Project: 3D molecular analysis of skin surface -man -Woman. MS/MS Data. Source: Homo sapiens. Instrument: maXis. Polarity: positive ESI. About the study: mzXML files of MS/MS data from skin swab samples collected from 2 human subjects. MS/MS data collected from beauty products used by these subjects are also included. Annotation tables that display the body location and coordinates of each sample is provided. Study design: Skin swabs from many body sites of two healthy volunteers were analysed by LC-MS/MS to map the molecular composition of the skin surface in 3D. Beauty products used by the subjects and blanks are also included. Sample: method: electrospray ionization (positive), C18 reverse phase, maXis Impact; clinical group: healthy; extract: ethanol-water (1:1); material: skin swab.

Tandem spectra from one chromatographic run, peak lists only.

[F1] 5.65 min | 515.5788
Vs, > 60 %:
258.277
S, 25–60 %:
513.325, 260.284
M, 5–25 %:
259.283, 177.115, 184.077, 327.263, 439.313, 115.055, 513.363, 275.119, 414.258, 443.251, 158.903, 263.236, 315.204, 371.253, 383.052, 405.739, 483.379, 455.311, 296.246

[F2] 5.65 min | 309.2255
Vs, > 60 %:
307.217, 145.103, 161.097, 277.156, 292.123, 237.158, 249.167, 293.209, 113.046, 257.127, 291.195, 203.028, 160.135, 115.042, 276.193, 168.091, 209.107
S, 25–60 %:
251.131, 307.158, 182.052, 294.761
M, 5–25 %:
81.093

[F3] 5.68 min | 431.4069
Vs, > 60 %:
326.303
S, 25–60 %:
291.161, 297.151, 239.062, 287.137, 135.124, 333.198, 339.966, 338.043, 364.308
M, 5–25 %:
221.173, 240.143, 284.010, 122.031, 182.084, 305.118, 327.317, 351.224, 356.236, 257.005, 281.166, 227.131

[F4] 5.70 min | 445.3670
Vs, > 60 %:
321.814, 97.039, 282.285, 356.927, 433.224, 193.189, 345.030, 390.217, 426.223, 257.079, 353.035, 354.948, 367.143, 209.087, 320.302, 326.227, 151.075, 309.181, 414.262, 175.151, 349.183, 357.077

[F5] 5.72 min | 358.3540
Vs, > 60 %:
322.318, 305.180
S, 25–60 %:
241.202, 320.291, 227.206, 350.787, 315.289, 129.070, 254.250, 267.107, 298.277, 310.221, 257.008, 323.307, 231.053, 294.279, 98.983, 341.321, 356.070, 123.933, 272.156, 301.195

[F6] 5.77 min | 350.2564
Vs, > 60 %:
140.038
S, 25–60 %:
241.199, 121.079, 231.104, 230.183, 255.012
M, 5–25 %:
160.130, 329.192, 133.059, 283.282, 218.185, 221.113, 217.154, 243.150, 261.218, 142.075, 221.066

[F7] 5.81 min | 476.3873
Vs, > 60 %:
349.247, 362.257, 173.105, 315.222, 382.332, 222.970, 295.219, 457.283, 349.183, 155.098, 175.111
S, 25–60 %:
93.073, 123.119, 243.228, 296.298, 277.007, 387.149, 459.307, 199.142, 200.140, 357.262, 425.234

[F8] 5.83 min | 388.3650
Vs, > 60 %:
269.248
S, 25–60 %:
386.330
M, 5–25 %:
270.256, 385.788, 131.918, 267.157, 96.069, 297.958, 143.035, 268.026, 97.064, 236.846, 341.168, 167.027, 271.248, 268.052, 327.242, 355.249, 121.103, 259.083, 154.930, 349.199

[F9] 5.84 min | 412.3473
Vs, > 60 %:
313.687, 312.138, 157.020, 132.104, 97.078, 372.209, 325.197, 373.158, 136.039, 267.166, 80.937, 349.176, 394.289, 105.067, 229.022, 343.675, 109.110, 353.320, 403.274, 193.150, 241.190, 282.285

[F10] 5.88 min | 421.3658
Vs, > 60 %:
318.277, 419.238, 114.976, 382.756, 297.291, 372.228, 133.061, 363.333, 375.194, 126.052, 239.239, 324.778, 310.162
S, 25–60 %:
363.254, 381.181, 221.039, 296.315, 327.173, 122.057, 314.265, 317.186, 419.161

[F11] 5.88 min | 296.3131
Vs, > 60 %:
294.204, 160.129
S, 25–60 %:
76.003, 191.125, 294.263, 161.136, 130.098, 294.130, 123.115, 206.119, 277.180, 210.996, 255.003
M, 5–25 %:
205.905, 253.220, 239.241, 261.163, 293.236, 277.216, 248.197, 282.058, 78.005

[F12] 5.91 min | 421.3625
Vs, > 60 %:
253.211, 320.309, 136.928, 120.058, 374.223, 146.042, 400.174, 418.249, 266.165, 318.285, 419.312, 275.162, 93.079, 123.119, 253.163, 414.205
S, 25–60 %:
161.136, 291.195, 331.170, 380.113, 301.185, 379.051

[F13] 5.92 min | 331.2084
Vs, > 60 %:
313.184
S, 25–60 %:
271.192, 289.147, 155.061, 203.201, 290.150
M, 5–25 %:
95.085, 213.239, 295.264, 115.004, 169.135, 149.122, 257.021, 119.083, 268.172, 328.333, 106.082, 311.189, 253.210, 311.308, 151.087, 314.189

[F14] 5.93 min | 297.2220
Vs, > 60 %:
118.932, 282.279, 220.061, 237.210, 135.011, 219.071, 281.060, 124.935, 182.089, 250.740, 160.130, 165.083, 279.198, 250.208, 256.065, 295.141, 183.141, 264.118
S, 25–60 %:
275.265, 223.169, 239.222, 219.162

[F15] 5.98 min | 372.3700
Vs, > 60 %:
253.209, 282.277
S, 25–60 %:
281.246, 253.230, 370.331, 339.790, 326.292, 260.170, 329.206, 355.244, 310.323, 355.166, 206.082, 370.184, 254.209, 153.109, 129.045, 333.161, 336.343, 337.322, 354.334, 105.858

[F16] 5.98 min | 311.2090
Vs, > 60 %:
300.308, 296.294, 119.088, 295.224, 231.138, 227.071, 248.250
S, 25–60 %:
177.052, 198.129, 97.102, 271.136, 259.179, 218.876, 281.173, 263.884, 253.185, 292.208, 258.859, 309.167, 157.052
M, 5–25 %:
295.182, 143.001

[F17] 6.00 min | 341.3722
Vs, > 60 %:
296.293
M, 5–25 %:
297.305, 339.065, 318.201, 322.318, 295.743, 339.692, 336.329, 339.213, 249.038, 286.807, 273.274, 282.289, 242.189, 317.133, 312.930, 182.030, 217.119, 153.092, 230.999, 261.221, 339.336

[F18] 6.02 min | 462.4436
Vs, > 60 %:
312.327
S, 25–60 %:
313.329, 124.086, 460.011, 221.137, 359.175, 199.117, 363.059, 388.764, 459.734, 435.680, 454.207, 459.309, 460.363, 253.226, 219.212, 382.122, 419.153, 243.154, 356.356, 442.190, 163.113

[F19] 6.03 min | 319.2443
Vs, > 60 %:
301.212, 106.089, 317.211
S, 25–60 %:
201.118, 255.235, 258.149, 228.116, 317.091, 256.241, 294.188, 316.272, 155.054, 259.157, 317.283, 246.145, 257.232, 199.179, 223.086, 255.133, 194.083, 157.802, 272.038

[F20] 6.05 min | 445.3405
Vs, > 60 %:
289.161, 429.846, 127.072, 142.889, 322.328, 429.256, 187.165, 442.201, 133.082, 148.961, 443.402, 368.196, 295.188, 355.136, 443.254, 159.074, 264.114, 330.873, 410.435, 172.103, 441.179, 184.120

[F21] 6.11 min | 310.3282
Vs, > 60 %:
135.044
S, 25–60 %:
151.107, 183.057, 162.098, 161.136, 291.066, 223.130, 160.135, 193.117, 211.138, 252.078, 212.200, 132.010, 265.166, 306.918
M, 5–25 %:
203.175, 308.216, 151.075, 273.175, 136.869, 134.106, 188.146

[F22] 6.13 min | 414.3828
Vs, > 60 %:
295.265, 371.157
S, 25–60 %:
372.167, 285.000, 353.660, 310.312, 372.313, 266.062, 217.049, 321.289, 347.378, 341.190, 353.260, 365.136, 389.278, 397.266, 219.206, 381.345, 412.304, 395.256, 371.338, 412.344

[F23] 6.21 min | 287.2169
Vs, > 60 %:
285.282, 186.107
S, 25–60 %:
285.180, 98.978, 240.230, 193.997, 187.170, 123.120, 162.128, 201.887, 95.083, 115.865, 121.107, 271.223, 251.194, 284.832, 110.104, 233.209, 272.225, 271.782
M, 5–25 %:
111.119, 110.062

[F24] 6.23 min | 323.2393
Vs, > 60 %:
189.163, 186.126, 155.145, 89.110, 209.153, 321.255, 281.240, 221.125, 321.150, 97.061, 98.085, 225.198
S, 25–60 %:
143.089, 164.080, 205.152, 289.303, 321.235, 321.240, 194.055, 303.233, 267.134, 225.061

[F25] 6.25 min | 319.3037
Vs, > 60 %:
133.084, 317.208
S, 25–60 %:
151.098, 105.067, 152.102, 263.872, 317.292, 145.859, 258.242, 127.115, 220.135, 169.202, 247.114, 257.251, 317.083
M, 5–25 %:
110.066, 313.123, 249.833, 275.248, 317.356

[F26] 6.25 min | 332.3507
Vs, > 60 %:
119.086, 330.336
S, 25–60 %:
313.330, 103.892, 160.947, 91.044, 88.079, 189.117, 212.234, 116.056, 160.992
M, 5–25 %:
109.099, 214.243, 283.222, 314.329, 168.982, 307.668, 213.234, 303.181, 306.963, 313.275, 258.997

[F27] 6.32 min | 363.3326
Vs, > 60 %:
361.232, 274.143, 144.077, 246.223, 312.704, 164.118, 326.220, 163.077, 189.157, 292.698, 169.194, 177.110, 215.772, 345.929, 133.084, 131.085, 175.150, 185.210, 257.241, 195.121, 337.278, 244.991

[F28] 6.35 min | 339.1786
Vs, > 60 %:
203.019, 135.082, 256.269, 163.151, 322.139, 179.142, 319.227, 235.063, 136.004, 298.270, 257.241, 297.278, 324.314, 152.811, 279.074, 121.111, 301.271, 107.084, 297.175
S, 25–60 %:
285.030, 337.106, 263.228

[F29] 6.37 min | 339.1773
Vs, > 60 %:
324.330, 296.290
S, 25–60 %:
109.104, 279.241, 263.233, 298.274, 337.194, 337.112, 142.933, 211.989, 321.325, 193.155, 311.059, 207.037, 315.678, 189.130, 296.164, 153.129, 110.934, 245.000, 294.908, 162.108

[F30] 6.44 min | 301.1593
Vs, > 60 %:
177.171, 269.118, 107.018, 246.071, 247.242, 133.100, 179.139, 218.164
S, 25–60 %:
111.041, 285.346, 299.243, 129.826, 275.149, 258.248, 271.179, 261.037, 140.091

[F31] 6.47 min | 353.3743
Vs, > 60 %:
351.339, 309.327, 141.106
S, 25–60 %:
310.326, 155.120, 295.291, 142.943, 228.814, 335.338, 309.163, 153.141, 345.674, 190.792, 247.051, 237.222, 351.302, 308.729, 331.184, 351.705, 97.078, 332.388, 314.311

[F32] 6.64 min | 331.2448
Vs, > 60 %:
216.120, 91.051, 222.064, 189.067, 217.125, 289.029, 329.383, 176.129, 285.961, 145.031, 151.141, 287.198
S, 25–60 %:
273.231, 328.275, 240.276, 329.080, 312.338, 329.210, 328.376, 329.249
M, 5–25 %:
289.110, 282.857

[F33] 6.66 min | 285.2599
Vs, > 60 %:
231.144
S, 25–60 %:
153.124, 247.223, 212.220, 192.768, 141.937, 266.263, 185.150, 141.132, 189.155, 275.909, 121.112, 177.163, 283.209, 283.262, 283.150, 175.150, 220.097, 223.089, 229.211, 242.112, 182.998

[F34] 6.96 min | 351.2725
Vs, > 60 %:
349.182, 318.072, 124.990, 178.995, 277.162, 243.131, 238.130, 317.270, 332.326, 214.269
S, 25–60 %:
131.090, 179.219, 271.103, 349.265, 277.879, 328.246, 89.089, 303.170, 333.288, 349.145, 311.252
M, 5–25 %:
307.688

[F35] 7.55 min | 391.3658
Vs, > 60 %:
195.122
S, 25–60 %:
133.085, 177.112, 389.389
M, 5–25 %:
196.123, 241.247, 134.091, 285.279, 155.182, 197.218, 135.105, 242.259, 261.081, 350.000, 388.398, 244.189, 348.148, 389.103, 91.066, 152.995, 291.224, 161.062

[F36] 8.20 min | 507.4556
Vs, > 60 %:
505.346, 177.113
S, 25–60 %:
272.199, 311.298, 283.255, 357.344
M, 5–25 %:
113.130, 184.990, 313.316, 169.189, 273.168, 155.098, 351.227, 419.358, 131.071, 269.281, 437.209, 495.282, 239.142, 133.089, 337.275, 188.113

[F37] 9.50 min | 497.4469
Vs, > 60 %:
226.950, 362.934
S, 25–60 %:
248.248, 159.997, 407.803, 495.832, 330.237, 391.158, 481.963, 467.378, 494.382, 134.999, 373.074, 494.561, 286.868, 343.126, 270.243, 315.002, 264.998, 316.011, 295.028, 333.024

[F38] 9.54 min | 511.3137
Vs, > 60 %:
142.940
M, 5–25 %:
508.576, 470.326, 509.589, 304.978, 469.333, 96.135, 144.942, 135.008, 314.984, 479.352, 369.227, 375.999, 160.950, 298.882, 161.141, 264.935, 508.405, 430.018, 508.324, 509.416, 373.038

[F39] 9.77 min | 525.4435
Vs, > 60 %:
522.600, 523.594
S, 25–60 %:
523.526, 271.323, 522.684, 270.333, 285.258, 507.813, 395.407, 340.935, 176.063, 345.004, 495.383, 395.435, 522.361, 215.129, 476.907, 522.270, 287.353, 523.346, 447.294, 483.330

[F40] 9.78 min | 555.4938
Vs, > 60 %:
553.360, 526.165
S, 25–60 %:
553.417, 552.462, 553.454, 552.883, 552.226, 552.366, 113.014, 213.998, 425.700, 304.894, 451.208, 552.581, 289.123, 142.942, 265.957, 268.961, 431.273, 162.891, 529.288, 92.068

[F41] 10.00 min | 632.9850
Vs, > 60 %:
595.872, 629.998, 142.944, 610.083, 631.436, 503.827, 600.419, 600.140, 226.949, 343.218, 362.923, 630.383, 630.488, 485.254
S, 25–60 %:
565.703, 471.833, 498.908, 563.387, 433.937, 480.950, 569.344, 630.962

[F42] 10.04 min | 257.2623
Vs, > 60 %:
106.055, 137.132, 175.145, 135.919, 198.020, 117.090, 201.189, 229.088, 141.852
S, 25–60 %:
213.100, 156.076, 224.154, 170.013, 218.017, 111.115

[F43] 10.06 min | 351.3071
Vs, > 60 %:
218.174, 160.137
S, 25–60 %:
121.026, 158.966, 227.963, 284.822, 156.173, 285.985
M, 5–25 %:
349.185, 112.896
W, ≤ 5 %:
213.204

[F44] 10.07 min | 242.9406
Vs, > 60 %:
106.948, 241.171, 212.133, 173.071, 171.022, 240.214
S, 25–60 %:
239.872

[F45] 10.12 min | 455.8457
Vs, > 60 %:
453.961, 453.791, 454.262, 367.123, 453.185, 404.269, 313.200, 390.063, 256.979, 371.126, 383.800, 451.386, 394.335, 452.393, 454.317
S, 25–60 %:
316.891, 127.146, 413.269, 273.945, 265.967, 347.033, 391.196
